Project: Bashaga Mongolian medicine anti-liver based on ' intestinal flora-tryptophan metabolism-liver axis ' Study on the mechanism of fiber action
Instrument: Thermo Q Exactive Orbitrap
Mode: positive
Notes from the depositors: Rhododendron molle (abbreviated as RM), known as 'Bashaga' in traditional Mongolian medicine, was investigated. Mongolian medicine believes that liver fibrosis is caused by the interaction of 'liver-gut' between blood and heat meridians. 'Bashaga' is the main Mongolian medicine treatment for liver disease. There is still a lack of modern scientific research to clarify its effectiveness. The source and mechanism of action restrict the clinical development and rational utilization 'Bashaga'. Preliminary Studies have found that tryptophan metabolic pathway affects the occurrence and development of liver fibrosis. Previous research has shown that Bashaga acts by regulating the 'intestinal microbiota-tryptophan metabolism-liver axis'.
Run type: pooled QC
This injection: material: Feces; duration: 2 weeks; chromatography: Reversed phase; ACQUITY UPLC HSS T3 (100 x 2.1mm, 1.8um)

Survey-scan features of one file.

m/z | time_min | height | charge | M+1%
447.2565 | 11.34 | 3.5e5 | - | -
468.3536 | 11.34 | 3.2e5 | - | -
573.3170 | 11.34 | 3.2e5 | - | -
716.4420 | 11.34 | 3.2e5 | - | -
473.3088 | 11.34 | 3.1e5 | - | -
612.4314 | 11.34 | 3.1e5 | - | -
779.3668 | 11.34 | 3.0e5 | - | -
675.3198 | 11.34 | 3.0e5 | - | -
429.2822 | 11.34 | 2.9e5 | - | -
200.2683 | 11.34 | 2.7e5 | - | -
558.3825 | 11.34 | 2.6e5 | - | -
687.4797 | 11.34 | 2.6e5 | - | -
461.2361 | 11.34 | 2.6e5 | - | -
270.3306 | 11.34 | 2.4e5 | - | -
369.7918 | 11.34 | 2.4e5 | - | -
422.2751 | 11.34 | 2.3e5 | - | -
446.7661 | 11.34 | 2.3e5 | - | -
483.3820 | 11.38 | 1.8e6 | 1 | 32
413.3416 | 11.38 | 1.7e6 | 1 | 27
313.2526 | 11.38 | 1.4e6 | - | -
219.1745 | 11.38 | 1.4e6 | - | -
378.3368 | 11.38 | 1.2e6 | - | -
259.2058 | 11.38 | 1.1e6 | - | -
177.1639 | 11.38 | 1.0e6 | - | -
384.3473 | 11.38 | 9.7e5 | 1 | 34
626.4836 | 11.38 | 8.2e5 | - | -
175.1485 | 11.38 | 7.5e5 | - | -
689.4952 | 11.38 | 7.3e5 | - | -
445.2775 | 11.38 | 4.3e5 | - | -
111.0669 | 11.38 | 3.3e5 | - | -
440.2860 | 11.38 | 2.8e5 | - | -
440.3263 | 11.41 | 2.2e6 | 1 | 30
877.5856 | 11.41 | 1.9e6 | 1 | 46
340.2849 | 11.41 | 1.6e6 | - | -
380.2095 | 11.41 | 1.4e6 | 1 | 21
453.3341 | 11.41 | 1.1e6 | - | -
130.1550 | 11.41 | 6.3e5 | - | -
371.2405 | 11.41 | 5.7e5 | - | -
437.3034 | 11.41 | 4.2e5 | - | -
393.2976 | 11.41 | 3.9e5 | - | -
162.1127 | 11.41 | 3.5e5 | - | -
440.2282 | 11.41 | 3.4e5 | - | -
265.2528 | 11.41 | 3.3e5 | - | -
603.3649 | 11.41 | 3.2e5 | - | -
595.4333 | 11.41 | 3.1e5 | - | -
200.2183 | 11.41 | 2.2e5 | - | -
417.7458 | 11.41 | 1.8e5 | - | -
469.3293 | 11.45 | 1.9e6 | 1 | 38
136.0217 | 11.45 | 1.7e6 | - | -
591.4605 | 11.45 | 1.6e6 | 1 | 45
455.3347 | 11.45 | 1.4e6 | - | -
429.3366 | 11.45 | 1.3e6 | - | -
479.3499 | 11.45 | 1.3e6 | 1 | 39
663.4533 | 11.45 | 1.1e6 | - | -
455.3138 | 11.45 | 7.7e5 | - | -
573.4133 | 11.45 | 7.0e5 | - | -
625.4443 | 11.45 | 6.9e5 | 1 | 45
587.4105 | 11.45 | 6.9e5 | 1 | 52
628.4633 | 11.45 | 5.9e5 | - | -
283.2633 | 11.45 | 4.3e5 | - | -
629.4745 | 11.45 | 4.2e5 | - | -
573.4509 | 11.45 | 3.9e5 | - | -
585.4263 | 11.45 | 3.1e5 | - | -
295.2270 | 11.45 | 2.2e5 | - | -
465.1653 | 11.45 | 2.2e5 | - | -
628.3738 | 11.45 | 2.2e5 | - | -
433.3304 | 11.45 | 2.1e5 | - | -
415.3210 | 11.45 | 2.0e5 | - | -
279.1590 | 11.45 | 1.9e5 | - | -
357.1472 | 11.45 | 1.8e5 | - | -
745.5064 | 11.49 | 1.6e6 | - | -
645.4123 | 11.49 | 1.5e6 | 1 | 46
447.3471 | 11.49 | 1.1e6 | - | -
439.3578 | 11.49 | 7.4e5 | - | -
490.3894 | 11.49 | 5.4e5 | - | -
435.3237 | 11.49 | 5.1e5 | - | -
625.5042 | 11.49 | 4.4e5 | - | -
862.6826 | 11.49 | 3.8e5 | - | -
623.4283 | 11.49 | 2.5e5 | - | -
675.4794 | 11.49 | 2.4e5 | - | -
369.2615 | 11.49 | 1.9e5 | - | -
572.3641 | 11.49 | 1.9e5 | - | -
443.2986 | 11.49 | 1.8e5 | - | -
409.3102 | 11.52 | 1.8e5 | - | -
701.4805 | 11.56 | 1.5e6 | - | -
455.3501 | 11.56 | 6.9e5 | - | -
457.3312 | 11.56 | 6.4e5 | - | -
412.2329 | 11.56 | 4.2e5 | - | -
354.1912 | 11.56 | 3.7e5 | - | -
498.2703 | 11.56 | 3.4e5 | - | -
397.3102 | 11.56 | 2.6e5 | - | -
284.2949 | 11.59 | 1.5e6 | - | -
415.3570 | 11.59 | 4.4e5 | - | -
448.3507 | 11.59 | 2.8e5 | - | -
717.3956 | 11.59 | 2.5e5 | - | -
850.2498 | 11.59 | 2.4e5 | - | -
620.4878 | 11.59 | 2.1e5 | - | -
941.7045 | 11.59 | 1.7e5 | - | -
425.3416 | 11.59 | 1.6e5 | - | -
525.3765 | 11.63 | 2.3e6 | - | -
564.4473 | 11.63 | 2.0e6 | - | -
569.4024 | 11.63 | 1.9e6 | - | -
520.4214 | 11.63 | 1.6e6 | - | -
925.2701 | 11.63 | 3.8e5 | - | -
261.2214 | 11.63 | 3.7e5 | - | -
638.4992 | 11.63 | 1.9e5 | - | -
442.3767 | 11.63 | 1.6e5 | - | -
279.2320 | 11.66 | 2.2e6 | 1 | 17
476.3950 | 11.66 | 1.1e6 | - | -
130.1542 | 11.66 | 8.4e5 | - | -
439.3204 | 11.66 | 7.2e5 | - | -
112.0510 | 11.66 | 7.1e5 | - | -
309.2788 | 11.66 | 6.7e5 | - | -
101.0351 | 11.66 | 4.5e5 | - | -
101.0715 | 11.66 | 4.4e5 | - | -
110.0717 | 11.66 | 4.3e5 | - | -
334.3102 | 11.66 | 3.6e5 | - | -
781.5277 | 11.66 | 2.0e5 | - | -
173.0857 | 11.66 | 1.8e5 | - | -
411.3625 | 11.70 | 1.6e6 | 1 | 31
417.3003 | 11.70 | 8.2e5 | - | -
593.4780 | 11.70 | 7.4e5 | 1 | 43
165.0912 | 11.70 | 5.7e5 | - | -
577.4827 | 11.70 | 5.1e5 | 1 | 41
331.2066 | 11.70 | 2.4e5 | - | -
557.4566 | 11.70 | 2.4e5 | - | -
389.2488 | 11.70 | 1.6e5 | - | -
924.2700 | 11.73 | 4.5e5 | - | -
310.3106 | 11.73 | 4.3e5 | - | -
619.4553 | 11.73 | 2.3e5 | - | -
221.0121 | 11.73 | 2.1e5 | - | -
426.2333 | 11.73 | 1.7e5 | - | -
443.3521 | 11.77 | 1.1e6 | - | -
132.0354 | 11.77 | 7.3e5 | - | -
200.2589 | 11.77 | 2.5e5 | - | -
637.4416 | 11.77 | 1.7e5 | - | -
446.7664 | 11.81 | 2.6e5 | - | -
622.5040 | 11.81 | 2.6e5 | - | -
671.4854 | 11.81 | 2.3e5 | - | -
355.2458 | 11.81 | 1.7e5 | - | -
413.3415 | 11.84 | 1.6e6 | - | -
414.3477 | 11.84 | 8.1e5 | - | -
455.3457 | 11.84 | 7.4e5 | - | -
429.3364 | 11.84 | 6.8e5 | 1 | 15
587.4671 | 11.84 | 6.0e5 | - | -
103.9559 | 11.84 | 4.9e5 | - | -
151.0755 | 11.84 | 2.7e5 | - | -
927.2677 | 11.84 | 2.1e5 | - | -
570.4216 | 11.84 | 2.0e5 | - | -
728.4060 | 11.84 | 2.0e5 | - | -
806.4869 | 11.84 | 1.9e5 | - | -
663.3561 | 11.84 | 1.9e5 | - | -
556.3116 | 11.84 | 1.8e5 | - | -
473.3086 | 11.84 | 1.8e5 | - | -
600.4158 | 11.88 | 9.6e5 | 1 | 48
399.3258 | 11.88 | 7.9e5 | - | -
545.3234 | 11.88 | 4.9e5 | - | -
189.1640 | 11.88 | 3.6e5 | - | -
158.1541 | 11.88 | 1.5e5 | - | -
256.2636 | 11.91 | 5.2e5 | - | -
411.3258 | 11.95 | 9.3e5 | 1 | 26
393.3515 | 11.95 | 7.7e5 | - | -
202.2383 | 11.95 | 1.5e5 | - | -
312.3261 | 11.98 | 2.0e6 | - | -
401.3416 | 11.98 | 1.4e6 | 1 | 33
431.3524 | 11.98 | 1.0e6 | - | -
423.3234 | 11.98 | 1.0e6 | - | -
383.3307 | 11.98 | 5.0e5 | - | -
424.3273 | 11.98 | 4.8e5 | - | -
142.9837 | 11.98 | 4.3e5 | - | -
382.2435 | 11.98 | 3.3e5 | - | -
856.6093 | 11.98 | 3.0e5 | - | -
556.4068 | 11.98 | 2.9e5 | - | -
708.5112 | 11.98 | 2.0e5 | - | -
819.5945 | 11.98 | 2.0e5 | - | -
647.4855 | 12.02 | 7.3e5 | 1 | 54
855.3711 | 12.02 | 5.3e5 | - | -
110.0717 | 12.02 | 4.5e5 | - | -
612.3226 | 12.02 | 3.0e5 | - | -
840.6074 | 12.02 | 2.7e5 | - | -
630.4060 | 12.02 | 2.3e5 | - | -
782.8192 | 12.02 | 2.2e5 | - | -
374.7267 | 12.02 | 1.8e5 | - | -
274.2375 | 12.02 | 1.6e5 | - | -
445.3682 | 12.05 | 7.3e5 | - | -
538.3880 | 12.05 | 7.0e5 | - | -
115.9645 | 12.05 | 2.2e5 | - | -
410.3119 | 12.05 | 2.1e5 | - | -
856.8608 | 12.05 | 2.1e5 | - | -
601.3623 | 12.05 | 1.8e5 | - | -
376.2590 | 12.05 | 1.5e5 | - | -
133.0331 | 12.09 | 4.6e5 | - | -
751.3697 | 12.09 | 1.6e5 | - | -
149.9309 | 12.09 | 1.6e5 | - | -
310.3105 | 12.16 | 2.4e6 | - | -
447.2872 | 12.16 | 2.2e6 | - | -
425.3051 | 12.16 | 1.8e6 | 1 | 26
645.4118 | 12.16 | 1.1e6 | - | -
397.3466 | 12.16 | 8.6e5 | - | -
343.2218 | 12.16 | 4.9e5 | - | -
840.8614 | 12.16 | 2.7e5 | - | -
101.5093 | 12.16 | 2.4e5 | - | -
182.0224 | 12.20 | 4.6e5 | - | -
855.1195 | 12.20 | 3.1e5 | 2 | 80
856.3591 | 12.20 | 2.6e5 | - | -
797.3295 | 12.20 | 2.4e5 | - | -
270.3304 | 12.20 | 2.4e5 | - | -
854.3831 | 12.20 | 2.1e5 | - | -
907.2601 | 12.20 | 1.7e5 | - | -
243.9415 | 12.20 | 1.7e5 | - | -
100.5105 | 12.23 | 1.0e6 | - | -
185.0077 | 12.23 | 4.0e5 | - | -
188.9788 | 12.23 | 3.5e5 | - | -
577.4816 | 12.23 | 1.6e5 | - | -
514.3222 | 12.23 | 1.5e5 | - | -
226.0121 | 12.27 | 1.6e6 | - | -
140.9914 | 12.27 | 1.3e6 | - | -
628.1936 | 12.27 | 1.0e6 | - | -
228.0075 | 12.27 | 6.0e5 | - | -
600.4146 | 12.27 | 5.6e5 | 1 | 48
185.9890 | 12.27 | 3.5e5 | - | -
167.9865 | 12.27 | 3.2e5 | - | -
403.7477 | 12.27 | 3.1e5 | - | -
143.9590 | 12.27 | 2.9e5 | - | -
120.5276 | 12.27 | 2.1e5 | - | -
245.2307 | 12.27 | 2.1e5 | - | -
100.0141 | 12.27 | 2.0e5 | - | -
425.3776 | 12.31 | 1.9e6 | - | -
130.1542 | 12.31 | 1.1e6 | - | -
413.3413 | 12.31 | 9.0e5 | - | -
110.5221 | 12.31 | 6.1e5 | - | -
447.8771 | 12.31 | 5.5e5 | - | -
782.5649 | 12.31 | 2.3e5 | - | -
200.2640 | 12.31 | 2.1e5 | - | -
513.4189 | 12.31 | 2.0e5 | - | -
385.3466 | 12.34 | 1.5e6 | - | -
403.3572 | 12.34 | 1.2e6 | - | -
366.2638 | 12.34 | 9.9e5 | - | -
293.2475 | 12.34 | 9.5e5 | - | -
112.0509 | 12.34 | 8.8e5 | - | -
462.4631 | 12.34 | 6.9e5 | 1 | 31
388.2457 | 12.34 | 6.1e5 | 1 | 42
532.8549 | 12.34 | 4.5e5 | - | -
412.2693 | 12.34 | 4.1e5 | - | -
561.3974 | 12.34 | 3.8e5 | - | -
833.4812 | 12.34 | 3.7e5 | - | -
519.2778 | 12.34 | 3.5e5 | - | -
737.5013 | 12.34 | 3.4e5 | - | -
398.2417 | 12.34 | 3.4e5 | - | -
392.3844 | 12.34 | 3.1e5 | - | -
417.2092 | 12.34 | 3.1e5 | - | -
217.1048 | 12.34 | 3.0e5 | - | -
663.3549 | 12.34 | 2.7e5 | - | -
200.2686 | 12.34 | 2.5e5 | - | -
371.2403 | 12.34 | 2.5e5 | - | -
407.2906 | 12.34 | 2.5e5 | - | -
906.2577 | 12.34 | 2.4e5 | - | -
671.4854 | 12.34 | 2.2e5 | - | -
476.2549 | 12.34 | 2.1e5 | - | -
136.0871 | 12.34 | 2.1e5 | - | -
130.1434 | 12.34 | 2.1e5 | - | -
355.2454 | 12.34 | 1.9e5 | - | -
411.3623 | 12.34 | 1.9e5 | - | -
423.3620 | 12.38 | 2.4e6 | 1 | 41
101.0715 | 12.38 | 3.6e5 | - | -
121.0236 | 12.41 | 8.9e5 | - | -
108.5180 | 12.41 | 3.7e5 | - | -
113.5188 | 12.41 | 2.6e5 | - | -
401.3416 | 12.45 | 2.5e6 | 1 | 32
110.5222 | 12.45 | 2.0e6 | - | -
143.9810 | 12.45 | 1.6e6 | - | -
553.3898 | 12.45 | 1.4e6 | - | -
132.0354 | 12.45 | 1.1e6 | - | -
285.2424 | 12.45 | 1.1e6 | - | -
243.0025 | 12.45 | 1.1e6 | - | -
617.4748 | 12.45 | 8.5e5 | 1 | 53
485.3604 | 12.45 | 8.5e5 | - | -
142.9838 | 12.45 | 5.3e5 | - | -
625.4432 | 12.45 | 4.8e5 | - | -
624.5192 | 12.45 | 3.9e5 | - | -
399.3258 | 12.45 | 3.7e5 | - | -
354.1910 | 12.45 | 3.7e5 | - | -
301.1257 | 12.45 | 3.1e5 | - | -
200.2136 | 12.45 | 2.6e5 | - | -
118.0655 | 12.45 | 2.5e5 | - | -
465.1652 | 12.45 | 2.1e5 | - | -
601.4453 | 12.45 | 2.0e5 | - | -
721.5064 | 12.45 | 1.9e5 | - | -
589.4827 | 12.48 | 2.4e6 | 1 | 39
203.9712 | 12.48 | 1.5e6 | - | -
411.3260 | 12.48 | 1.1e6 | - | -
423.2517 | 12.48 | 1.0e6 | - | -
312.3262 | 12.48 | 1.0e6 | - | -
628.4631 | 12.48 | 7.7e5 | - | -
597.4491 | 12.48 | 6.4e5 | 1 | 39
531.4080 | 12.48 | 5.6e5 | - | -
425.2473 | 12.48 | 5.4e5 | - | -
244.9978 | 12.48 | 5.3e5 | - | -
112.5184 | 12.48 | 4.9e5 | - | -
205.1225 | 12.48 | 4.9e5 | - | -
646.4182 | 12.48 | 4.2e5 | - | -
243.0839 | 12.48 | 4.0e5 | - | -
359.1675 | 12.48 | 3.3e5 | - | -
646.4724 | 12.48 | 2.1e5 | - | -
205.9691 | 12.48 | 2.0e5 | - | -
112.5201 | 12.52 | 1.4e6 | - | -
423.3253 | 12.52 | 6.6e5 | - | -
109.5220 | 12.52 | 4.4e5 | - | -
133.0333 | 12.52 | 4.2e5 | - | -
599.4098 | 12.52 | 4.1e5 | - | -
441.3340 | 12.52 | 3.1e5 | - | -
134.5300 | 12.52 | 2.1e5 | - | -
659.4853 | 12.55 | 7.0e5 | 1 | 50
133.5302 | 12.55 | 7.0e5 | - | -
165.9910 | 12.55 | 5.3e5 | - | -
162.1126 | 12.55 | 3.4e5 | - | -
441.3726 | 12.55 | 2.8e5 | - | -
570.4210 | 12.55 | 2.7e5 | - | -
211.0104 | 12.55 | 2.4e5 | - | -
123.9411 | 12.55 | 2.2e5 | - | -
202.9794 | 12.55 | 2.1e5 | - | -
284.9109 | 12.59 | 1.9e6 | - | -
130.1543 | 12.59 | 1.2e6 | - | -
362.8996 | 12.59 | 1.1e6 | - | -
201.2355 | 12.59 | 9.2e5 | - | -
461.3624 | 12.59 | 3.8e5 | - | -
142.9913 | 12.59 | 3.7e5 | - | -
530.8122 | 12.59 | 3.4e5 | - | -
615.7891 | 12.59 | 2.6e5 | - | -
545.3227 | 12.59 | 2.3e5 | - | -
147.9311 | 12.59 | 2.2e5 | - | -
184.0136 | 12.59 | 2.2e5 | - | -
321.2790 | 12.62 | 8.6e5 | - | -
286.9063 | 12.62 | 7.6e5 | - | -
443.3518 | 12.62 | 7.5e5 | 1 | 38
325.9374 | 12.62 | 5.2e5 | - | -
153.0111 | 12.62 | 4.3e5 | - | -
179.9857 | 12.62 | 4.2e5 | - | -
140.9853 | 12.62 | 3.3e5 | - | -
100.9571 | 12.62 | 3.0e5 | - | -
184.0176 | 12.62 | 1.9e5 | - | -
424.3274 | 12.66 | 4.7e5 | - | -
541.3758 | 12.66 | 4.1e5 | - | -
277.9221 | 12.69 | 1.3e6 | - | -
447.2874 | 12.69 | 4.3e5 | - | -
425.3053 | 12.69 | 2.1e5 | - | -
708.5119 | 12.73 | 1.3e6 | 1 | 47
371.3156 | 12.73 | 1.1e6 | - | -
599.4097 | 12.73 | 4.9e5 | - | -
680.4802 | 12.73 | 4.8e5 | - | -
840.6109 | 12.73 | 2.9e5 | - | -
385.3468 | 12.73 | 2.7e5 | - | -
691.2561 | 12.73 | 1.9e5 | - | -
496.4212 | 12.73 | 1.7e5 | - | -
395.3314 | 12.77 | 4.4e5 | - | -
139.9147 | 12.77 | 3.7e5 | - | -
445.8348 | 12.77 | 3.5e5 | - | -
103.9560 | 12.77 | 3.1e5 | - | -
439.3213 | 12.77 | 1.7e5 | - | -
792.6049 | 12.80 | 1.9e6 | 1 | 60
647.4281 | 12.80 | 7.6e5 | - | -
857.8500 | 12.80 | 1.6e5 | - | -
466.3741 | 12.84 | 9.4e5 | - | -
407.3674 | 12.84 | 6.9e5 | - | -
864.6894 | 12.84 | 4.4e5 | - | -
